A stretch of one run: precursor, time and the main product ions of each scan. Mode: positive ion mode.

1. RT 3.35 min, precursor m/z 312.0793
Peak;Ion m/z;I
1;81.031;97
2;86.062;104
3;129.098;127
4;145.051;103
5;196.083;200
6;206.072;78
7;207.077;251
8;210.941;104
9;219.090;124
10;220.098;110
11;220.904;83
12;221.087;80
13;222.096;90
14;231.131;92
15;234.109;103
16;238.044;124
17;240.034;92
18;240.057;83
19;241.061;85
20;244.095;110
21;252.056;999
22;253.063;260
23;255.096;106
24;266.077;325
25;267.081;253
26;268.081;92
27;269.068;97
28;270.070;90

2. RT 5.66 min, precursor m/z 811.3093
Peak;Ion m/z;I
1;126.054;105
2;150.130;115
3;155.103;119
4;184.072;92
5;212.034;96
6;265.128;111
7;304.158;123
8;325.083;109
9;337.223;102
10;380.876;128
11;381.055;92
12;409.156;107
13;411.158;113
14;425.133;999
15;425.189;102
16;426.137;430
17;427.137;220
18;427.181;96
19;428.139;117
20;524.020;119
21;528.709;104
22;551.493;98
23;585.998;90
24;587.289;94
25;628.713;94
26;658.987;92
27;685.796;119
28;763.502;107

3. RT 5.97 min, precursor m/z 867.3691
Peak;Ion m/z;I
1;95.086;54
2;138.897;76
3;164.919;56
4;175.995;54
5;179.123;62
6;207.997;53
7;216.915;53
8;224.878;55
9;238.984;67
10;268.869;52
11;336.821;60
12;383.125;55
13;412.380;55
14;437.195;121
15;438.198;75
16;439.383;49
17;453.165;999
18;454.101;60
19;454.165;482
20;455.169;142
21;455.229;51
22;521.088;59
23;589.337;66
24;612.100;55
25;642.998;49
26;706.306;55
27;711.005;65
28;789.732;61

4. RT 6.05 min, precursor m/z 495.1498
Peak;Ion m/z;I
1;109.100;87
2;110.105;105
3;123.109;105
4;124.987;87
5;142.999;85
6;162.989;97
7;173.088;97
8;233.063;74
9;243.055;81
10;245.149;105
11;251.051;108
12;277.074;92
13;285.798;83
14;287.831;99
15;292.005;83
16;379.205;99
17;389.125;103
18;391.249;74
19;428.056;73
20;436.193;126
21;437.023;97
22;437.189;999
23;437.277;149
24;437.759;92
25;438.192;198
26;439.201;71
27;442.815;87
28;453.157;81

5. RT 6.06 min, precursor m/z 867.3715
Peak;Ion m/z;I
1;121.108;11
2;185.165;12
3;219.229;11
4;358.781;11
5;364.926;12
6;370.097;10
7;370.384;11
8;394.840;10
9;437.196;37
10;439.198;13
11;441.210;16
12;452.852;10
13;453.167;999
14;454.170;251
15;455.166;169
16;456.169;22

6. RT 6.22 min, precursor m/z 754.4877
Peak;Ion m/z;I
1;169.137;87
2;184.072;85
3;215.880;98
4;249.105;100
5;264.273;92
6;269.029;94
7;300.849;91
8;333.879;87
9;364.322;81
10;436.442;105
11;437.191;999
12;438.194;272
13;453.156;83
14;453.191;87
15;454.839;96
16;457.050;89
17;460.149;107
18;471.183;117
19;483.281;104
20;544.233;115
21;558.263;139
22;591.530;81
23;599.208;102
24;613.153;81
25;628.986;100
26;637.982;107
27;663.156;83
28;702.423;102

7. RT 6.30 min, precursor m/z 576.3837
Peak;Ion m/z;I
1;102.092;108
2;146.053;87
3;149.094;119
4;165.059;145
5;184.876;119
6;226.963;96
7;274.983;94
8;281.032;108
9;288.194;999
10;289.200;253
11;290.200;123
12;292.212;104
13;301.162;87
14;312.128;106
15;320.183;111
16;333.128;119
17;336.066;96
18;338.878;98
19;344.131;106
20;357.145;98
21;369.344;115
22;396.841;87
23;401.086;91
24;415.097;111
25;452.962;87
26;479.182;87
27;483.203;100
28;534.363;115

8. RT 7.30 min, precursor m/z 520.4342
Peak;Ion m/z;I
1;98.988;90
2;117.067;126
3;120.045;92
4;125.001;132
5;132.987;69
6;140.955;103
7;149.021;89
8;184.072;999
9;223.750;83
10;223.827;80
11;228.915;98
12;242.282;827
13;243.281;67
14;255.045;92
15;259.923;110
16;262.045;78
17;271.163;114
18;312.118;98
19;323.311;108
20;323.905;67
21;327.226;96
22;339.303;83
23;347.240;76
24;373.314;69
25;393.439;80
26;401.250;76
27;402.306;98
28;402.888;85

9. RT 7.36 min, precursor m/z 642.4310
Peak;Ion m/z;I
1;89.058;41
2;133.083;175
3;134.088;47
4;221.145;71
5;265.163;39
6;284.307;40
7;293.202;50
8;301.139;574
9;302.143;117
10;309.167;54
11;315.184;51
12;327.208;53
13;332.972;45
14;342.301;41
15;350.288;40
16;364.278;999
17;364.329;94
18;364.398;53
19;365.284;302
20;459.300;51
21;460.235;52
22;474.342;49
23;485.675;40
24;523.182;41
25;526.285;83
26;527.281;59
27;639.403;49
28;640.395;44

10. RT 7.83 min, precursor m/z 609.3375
Peak;Ion m/z;I
1;91.865;155
2;95.076;102
3;104.105;228
4;124.119;116
5;125.129;106
6;134.090;106
7;135.114;112
8;140.072;124
9;154.104;102
10;155.140;114
11;160.034;102
12;172.030;108
13;175.034;116
14;177.028;100
15;184.073;334
16;239.228;102
17;242.284;100
18;263.163;100
19;267.096;128
20;302.828;102
21;339.281;171
22;360.199;138
23;381.252;122
24;425.398;252
25;500.223;151
26;577.363;110
27;578.515;104
28;609.339;999

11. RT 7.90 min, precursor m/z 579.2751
Peak;Ion m/z;I
1;115.068;100
2;119.082;148
3;123.114;124
4;133.061;98
5;135.130;104
6;166.914;138
7;167.034;102
8;181.082;94
9;208.939;98
10;257.901;100
11;260.160;206
12;265.270;104
13;298.997;106
14;307.255;94
15;321.241;106
16;331.135;130
17;343.221;124
18;397.364;92
19;403.071;100
20;403.235;138
21;409.189;114
22;437.348;94
23;439.411;226
24;550.265;116
25;561.262;108
26;562.263;108
27;576.561;102
28;579.273;999

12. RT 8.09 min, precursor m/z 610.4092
Peak;Ion m/z;I
1;104.107;138
2;118.991;106
3;142.169;108
4;164.068;86
5;173.017;84
6;184.072;999
7;184.096;140
8;213.164;112
9;242.280;106
10;260.134;108
11;260.949;102
12;285.130;93
13;314.162;108
14;331.255;87
15;333.223;89
16;406.215;91
17;426.400;246
18;428.921;89
19;439.388;99
20;444.315;91
21;467.355;110
22;493.270;203
23;503.403;112
24;505.226;89
25;506.379;95
26;554.310;117
27;607.334;87
28;608.459;184

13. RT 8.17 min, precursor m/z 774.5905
Peak;Ion m/z;I
1;99.085;125
2;104.104;92
3;125.000;97
4;139.108;99
5;184.071;999
6;185.073;249
7;186.075;99
8;195.001;92
9;240.234;109
10;264.271;95
11;265.251;101
12;300.280;95
13;329.282;106
14;335.214;94
15;368.386;106
16;398.320;102
17;447.408;104
18;463.277;95
19;478.321;118
20;495.419;94
21;574.555;146
22;575.556;90
23;580.333;106
24;592.579;120
25;594.585;92
26;605.547;108
27;634.582;99
28;661.612;106

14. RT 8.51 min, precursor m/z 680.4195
Peak;Ion m/z;I
1;91.051;76
2;140.074;107
3;152.004;95
4;184.076;98
5;206.086;86
6;216.085;84
7;264.272;132
8;282.283;111
9;300.156;87
10;325.182;89
11;333.251;103
12;341.919;89
13;353.262;202
14;439.198;81
15;453.830;84
16;492.251;86
17;495.266;111
18;496.280;112
19;535.472;98
20;551.328;165
21;563.343;81
22;570.063;89
23;607.382;156
24;608.400;117
25;608.451;86
26;664.444;103
27;664.862;79
28;680.420;999

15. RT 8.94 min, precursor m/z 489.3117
Peak;Ion m/z;I
1;155.009;102
2;191.030;106
3;192.045;81
4;199.062;116
5;199.134;83
6;200.051;78
7;201.047;83
8;209.180;73
9;224.119;109
10;253.195;81
11;281.199;99
12;295.224;97
13;307.107;76
14;308.172;126
15;326.249;81
16;346.263;118
17;347.274;104
18;364.175;106
19;366.310;99
20;371.361;85
21;388.318;99
22;394.730;69
23;406.315;76
24;417.243;111
25;417.353;73
26;429.283;78
27;486.794;116
28;489.311;999

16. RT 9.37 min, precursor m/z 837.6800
Peak;Ion m/z;I
1;87.042;146
2;101.096;130
3;104.104;165
4;146.985;128
5;171.064;158
6;184.070;999
7;186.069;156
8;187.077;146
9;191.123;170
10;241.064;130
11;263.179;165
12;341.302;144
13;380.217;154
14;458.271;130
15;522.146;158
16;551.507;203
17;577.514;210
18;631.562;139
19;653.542;139
20;654.610;196
21;656.601;151
22;776.595;158
23;777.588;175
24;778.603;295
25;780.581;307
26;781.576;290
27;835.660;144
28;837.680;453

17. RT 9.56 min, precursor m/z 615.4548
Peak;Ion m/z;I
1;87.039;391
2;101.072;777
3;113.058;578
4;117.089;824
5;155.098;403
6;155.175;409
7;177.111;512
8;188.099;421
9;221.138;728
10;223.153;403
11;239.161;373
12;257.146;415
13;258.036;391
14;265.073;415
15;283.180;463
16;313.271;903
17;314.282;421
18;339.293;957
19;341.303;373
20;377.258;379
21;397.385;379
22;427.782;403
23;484.272;379
24;499.353;373
25;570.891;409
26;577.516;891
27;578.521;999
28;579.512;421

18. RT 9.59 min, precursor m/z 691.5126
Peak;Ion m/z;I
1;138.054;200
2;163.074;190
3;169.120;173
4;181.120;200
5;184.073;443
6;204.091;173
7;228.945;176
8;233.179;183
9;237.087;173
10;256.260;216
11;257.206;173
12;265.254;260
13;266.220;200
14;287.283;186
15;309.280;220
16;311.290;183
17;351.212;246
18;461.239;173
19;484.403;173
20;549.477;203
21;551.303;190
22;551.497;350
23;552.500;273
24;577.516;190
25;630.605;236
26;689.495;246
27;689.592;176
28;691.513;999

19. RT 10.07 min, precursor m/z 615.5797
Peak;Ion m/z;I
1;87.041;295
2;95.084;152
3;115.077;108
4;131.071;118
5;133.098;110
6;147.115;141
7;157.125;127
8;177.120;116
9;184.071;135
10;240.139;108
11;249.252;125
12;270.957;116
13;275.145;164
14;282.277;114
15;285.267;150
16;288.203;125
17;301.060;129
18;304.210;114
19;313.270;183
20;314.867;112
21;415.288;156
22;425.318;120
23;469.313;154
24;483.335;118
25;492.340;147
26;611.383;141
27;613.599;118
28;615.579;999

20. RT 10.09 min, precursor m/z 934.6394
Peak;Ion m/z;I
1;219.172;99
2;323.173;92
3;415.173;366
4;416.175;137
5;417.187;73
6;471.238;371
7;472.236;233
8;527.302;999
9;528.303;277
10;529.311;77
11;563.228;106
12;564.230;94
13;581.238;446
14;582.242;215
15;583.359;136
16;619.285;181
17;637.300;603
18;638.308;319
19;639.424;223
20;675.355;210
21;693.362;476
22;694.366;250
23;731.416;315
24;732.421;112
25;749.426;469
26;750.424;214
27;805.491;79
28;934.641;134

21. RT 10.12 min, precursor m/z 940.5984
Peak;Ion m/z;I
1;289.812;100
2;319.224;113
3;329.214;124
4;415.174;153
5;416.174;126
6;472.241;103
7;473.249;166
8;528.298;113
9;529.305;254
10;553.142;101
11;582.239;237
12;583.251;113
13;584.365;148
14;585.349;108
15;638.305;357
16;640.300;164
17;640.445;103
18;641.437;106
19;677.353;105
20;694.373;161
21;695.375;106
22;696.363;103
23;732.409;110
24;733.430;144
25;751.422;113
26;937.573;171
27;938.769;121
28;940.601;999

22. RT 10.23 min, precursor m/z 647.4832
Peak;Ion m/z;I
1;83.084;115
2;101.058;107
3;105.005;82
4;106.069;78
5;142.942;98
6;175.134;87
7;184.884;165
8;227.116;78
9;227.191;87
10;230.249;76
11;252.264;122
12;264.266;999
13;265.144;76
14;265.272;157
15;282.276;217
16;313.274;95
17;333.233;86
18;349.349;84
19;399.237;87
20;493.421;84
21;527.370;79
22;633.607;78
23;644.527;80
24;645.355;84
25;645.423;134
26;645.469;149
27;645.525;103
28;647.485;400

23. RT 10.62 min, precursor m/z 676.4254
Peak;Ion m/z;I
1;47.044;152
2;101.068;161
3;117.088;190
4;121.088;172
5;129.055;190
6;226.948;164
7;233.190;187
8;292.295;234
9;293.249;178
10;296.242;190
11;297.150;187
12;314.714;155
13;326.334;193
14;335.228;181
15;353.188;170
16;378.860;187
17;391.239;181
18;419.185;222
19;496.286;155
20;516.519;172
21;551.324;228
22;588.574;175
23;608.394;167
24;620.628;170
25;673.497;713
26;674.505;742
27;674.714;234
28;676.423;999

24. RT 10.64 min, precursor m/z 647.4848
Peak;Ion m/z;I
1;96.079;149
2;123.114;130
3;137.132;181
4;156.140;165
5;163.152;165
6;164.924;174
7;177.115;186
8;211.201;137
9;230.138;128
10;241.246;135
11;252.262;360
12;253.268;123
13;264.267;999
14;264.306;174
15;282.277;283
16;333.204;139
17;367.175;125
18;389.237;125
19;391.244;207
20;427.317;167
21;451.366;135
22;514.381;137
23;612.598;153
24;630.479;128
25;644.523;139
26;645.472;653
27;645.538;267
28;647.487;604

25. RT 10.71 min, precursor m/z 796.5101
Peak;Ion m/z;I
1;123.107;137
2;124.077;135
3;134.093;155
4;141.092;165
5;157.123;122
6;233.171;205
7;247.058;150
8;261.177;160
9;265.267;155
10;277.220;122
11;313.292;175
12;320.223;155
13;337.289;157
14;341.221;157
15;366.151;137
16;408.406;132
17;497.360;122
18;542.478;137
19;667.489;385
20;726.557;130
21;735.476;130
22;737.477;132
23;738.548;999
24;739.551;664
25;740.559;377
26;744.339;145
27;744.425;132
28;793.483;247

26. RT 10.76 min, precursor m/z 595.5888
Peak;Ion m/z;I
1;104.107;180
2;119.082;116
3;133.086;169
4;146.978;134
5;183.975;166
6;194.098;153
7;217.828;141
8;247.051;132
9;282.267;141
10;282.289;155
11;284.261;125
12;309.327;111
13;310.309;999
14;311.307;130
15;314.268;106
16;320.223;127
17;327.333;379
18;329.182;155
19;337.194;104
20;340.352;106
21;363.174;134
22;453.433;106
23;477.214;109
24;492.226;104
25;531.319;116
26;546.677;127
27;593.542;111
28;593.593;261

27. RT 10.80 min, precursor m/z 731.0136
Peak;Ion m/z;I
1;87.042;161
2;102.064;125
3;118.095;120
4;140.072;168
5;157.120;471
6;166.183;142
7;175.133;206
8;184.072;999
9;185.101;140
10;206.136;112
11;215.164;183
12;233.172;226
13;235.158;122
14;313.205;114
15;322.305;213
16;331.245;142
17;338.269;116
18;367.278;114
19;390.293;170
20;425.286;116
21;487.352;133
22;522.395;110
23;527.357;159
24;591.532;677
25;592.551;114
26;617.521;165
27;618.506;127
28;727.507;118

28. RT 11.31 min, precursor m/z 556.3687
Peak;Ion m/z;I
1;106.961;393
2;133.085;524
3;135.040;450
4;167.032;418
5;168.152;475
6;177.110;500
7;178.119;475
8;185.190;467
9;208.976;500
10;241.237;508
11;251.108;590
12;264.280;401
13;271.281;410
14;282.277;540
15;295.180;426
16;297.267;524
17;298.255;410
18;298.306;401
19;301.070;442
20;313.243;426
21;338.180;434
22;348.245;426
23;408.201;418
24;450.369;410
25;507.483;418
26;536.537;434
27;553.622;450
28;554.564;999

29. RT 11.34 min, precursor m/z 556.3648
Peak;Ion m/z;I
1;89.058;449
2;113.131;608
3;114.944;516
4;117.096;466
5;133.086;500
6;134.083;483
7;173.124;425
8;177.108;474
9;178.111;433
10;203.132;474
11;205.131;500
12;227.230;474
13;242.281;500
14;254.282;999
15;284.298;474
16;318.872;466
17;406.406;558
18;491.404;433
19;496.366;449
20;497.367;491
21;527.437;449
22;536.509;500
23;538.414;774
24;546.661;500
25;553.253;433
26;554.406;683
27;554.439;449
28;554.566;774

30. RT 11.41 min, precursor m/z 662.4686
Peak;Ion m/z;I
1;95.086;248
2;101.068;218
3;124.086;178
4;142.090;227
5;143.049;181
6;151.069;205
7;179.068;303
8;199.084;205
9;207.062;371
10;218.920;181
11;225.076;625
12;226.074;334
13;262.245;294
14;264.271;484
15;278.279;212
16;283.255;208
17;297.332;184
18;356.214;187
19;489.314;279
20;495.259;181
21;549.341;460
22;573.191;199
23;592.498;181
24;601.440;748
25;602.445;322
26;617.572;199
27;660.508;297
28;662.469;999

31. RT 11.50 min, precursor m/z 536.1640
Peak;Ion m/z;I
1;147.063;138
2;148.064;100
3;152.002;64
4;212.233;58
5;221.085;108
6;232.787;66
7;254.242;72
8;262.253;117
9;265.021;81
10;278.874;78
11;281.048;215
12;281.292;81
13;282.278;999
14;283.280;200
15;299.061;361
16;299.305;279
17;300.061;177
18;300.308;100
19;301.057;101
20;326.966;146
21;327.960;151
22;341.018;84
23;344.972;184
24;355.071;67
25;359.027;71
26;415.034;134
27;416.038;75
28;493.541;86

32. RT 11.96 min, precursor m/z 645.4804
Peak;Ion m/z;I
1;86.025;129
2;99.119;141
3;126.065;178
4;133.083;131
5;165.123;155
6;205.109;129
7;233.038;131
8;262.257;145
9;264.265;211
10;265.270;220
11;265.804;169
12;283.259;143
13;317.202;138
14;331.139;143
15;332.366;127
16;344.258;134
17;419.731;136
18;576.496;999
19;577.501;350
20;577.592;150
21;577.807;129
22;578.510;129
23;589.559;150
24;608.575;127
25;642.474;138
26;642.632;150
27;643.479;131
28;643.514;190

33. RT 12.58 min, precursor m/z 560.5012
Peak;Ion m/z;I
1;95.080;90
2;101.104;114
3;162.044;110
4;174.004;108
5;182.895;120
6;185.130;98
7;190.906;140
8;202.127;98
9;209.114;80
10;218.923;90
11;222.123;74
12;227.197;144
13;262.145;138
14;267.977;94
15;277.157;94
16;278.190;114
17;296.972;108
18;301.098;72
19;312.300;84
20;431.291;98
21;445.237;70
22;516.332;176
23;526.648;104
24;552.006;86
25;557.025;76
26;557.409;92
27;558.518;108
28;560.505;999

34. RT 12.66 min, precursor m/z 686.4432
Peak;Ion m/z;I
1;108.039;111
2;117.088;134
3;133.079;129
4;141.054;120
5;149.060;116
6;151.091;111
7;156.092;174
8;177.115;140
9;178.903;143
10;181.194;145
11;193.157;136
12;359.037;165
13;429.081;120
14;484.428;116
15;490.031;109
16;515.368;120
17;518.460;113
18;542.589;118
19;549.487;125
20;559.792;127
21;560.498;999
22;561.502;392
23;562.499;172
24;616.579;129
25;619.518;161
26;620.565;122
27;622.334;120
28;686.441;227

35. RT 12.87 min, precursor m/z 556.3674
Peak;Ion m/z;I
1;73.956;646
2;87.041;545
3;87.059;686
4;90.975;646
5;146.913;494
6;151.813;535
7;178.120;504
8;179.148;545
9;218.923;636
10;226.252;545
11;226.949;999
12;239.138;504
13;249.957;484
14;255.252;545
15;262.258;504
16;282.297;515
17;286.178;565
18;289.203;585
19;304.120;636
20;311.290;636
21;327.209;464
22;360.833;464
23;410.474;575
24;447.935;535
25;509.308;494
26;509.416;464
27;530.164;525
28;554.564;726

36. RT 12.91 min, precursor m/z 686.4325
Peak;Ion m/z;I
1;80.945;41
2;89.056;42
3;111.114;40
4;128.148;37
5;133.085;37
6;158.127;37
7;161.129;42
8;191.185;40
9;203.125;42
10;215.166;44
11;321.242;38
12;335.405;40
13;356.857;41
14;432.309;44
15;441.195;38
16;452.000;37
17;483.432;39
18;497.266;47
19;502.953;40
20;552.343;69
21;554.338;102
22;555.338;40
23;560.499;153
24;561.509;98
25;610.398;81
26;683.620;37
27;684.587;98
28;686.434;999

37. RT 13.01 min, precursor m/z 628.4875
Peak;Ion m/z;I
1;115.077;111
2;158.962;229
3;189.073;142
4;206.892;103
5;221.138;90
6;275.234;111
7;277.280;118
8;287.006;124
9;301.063;108
10;326.249;111
11;327.284;111
12;373.833;108
13;431.151;111
14;479.993;116
15;482.357;144
16;483.335;93
17;560.502;999
18;561.322;95
19;561.503;430
20;562.491;121
21;564.666;90
22;564.974;165
23;567.457;113
24;592.562;95
25;593.385;139
26;626.323;88
27;626.567;118
28;626.637;111

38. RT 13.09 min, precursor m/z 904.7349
Peak;Ion m/z;I
1;83.115;179
2;87.042;358
3;90.977;206
4;124.086;147
5;157.125;168
6;175.953;206
7;200.126;160
8;216.921;168
9;233.170;236
10;238.110;141
11;240.068;141
12;240.235;157
13;241.100;157
14;242.284;999
15;242.851;141
16;243.291;182
17;257.196;144
18;468.354;160
19;560.511;171
20;578.526;149
21;587.465;285
22;605.495;155
23;607.383;179
24;824.637;152
25;840.612;152
26;841.552;174
27;850.642;166
28;858.301;155

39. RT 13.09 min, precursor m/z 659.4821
Peak;Ion m/z;I
1;71.081;55
2;114.988;54
3;151.887;56
4;155.103;62
5;157.100;77
6;215.146;52
7;216.912;51
8;251.036;69
9;269.235;52
10;272.780;55
11;276.053;55
12;319.225;54
13;336.322;58
14;363.167;57
15;424.323;54
16;439.203;230
17;467.408;62
18;495.265;999
19;496.285;196
20;550.085;56
21;551.329;658
22;551.386;53
23;552.333;108
24;591.496;140
25;592.475;60
26;592.513;54
27;607.391;353
28;621.061;57

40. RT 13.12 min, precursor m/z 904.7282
Peak;Ion m/z;I
1;75.884;109
2;111.115;94
3;157.118;103
4;177.117;124
5;240.116;99
6;240.153;101
7;240.230;112
8;241.101;116
9;241.152;99
10;242.281;999
11;243.282;112
12;244.144;119
13;244.223;169
14;246.242;93
15;246.741;96
16;247.166;159
17;247.210;91
18;260.945;94
19;362.934;104
20;551.321;119
21;578.528;103
22;591.483;167
23;599.510;112
24;605.473;152
25;647.487;107
26;663.445;227
27;664.439;99
28;851.700;99

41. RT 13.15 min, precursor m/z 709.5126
Peak;Ion m/z;I
1;120.963;84
2;138.137;87
3;184.072;261
4;185.075;77
5;274.765;76
6;387.225;80
7;437.875;65
8;439.201;75
9;495.264;326
10;496.266;256
11;496.331;70
12;497.270;96
13;502.074;67
14;536.594;69
15;551.326;984
16;552.334;276
17;552.398;88
18;552.438;68
19;553.343;140
20;565.555;75
21;606.990;66
22;607.389;999
23;608.393;264
24;609.394;123
25;663.451;873
26;664.461;358
27;665.446;102
28;709.517;74

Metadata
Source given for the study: Homo sapiens
Acquired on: maXis
Preparation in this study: Sputum-derived communities cultured in tubes, sectioned by depth, extracted with solvent; LC-MS/MS on a Bruker maXis.
Treatment: untreated
Material: sputum culture section
Project: 3D WinCF Tubes
Tags: cystic fibrosis
MassIVE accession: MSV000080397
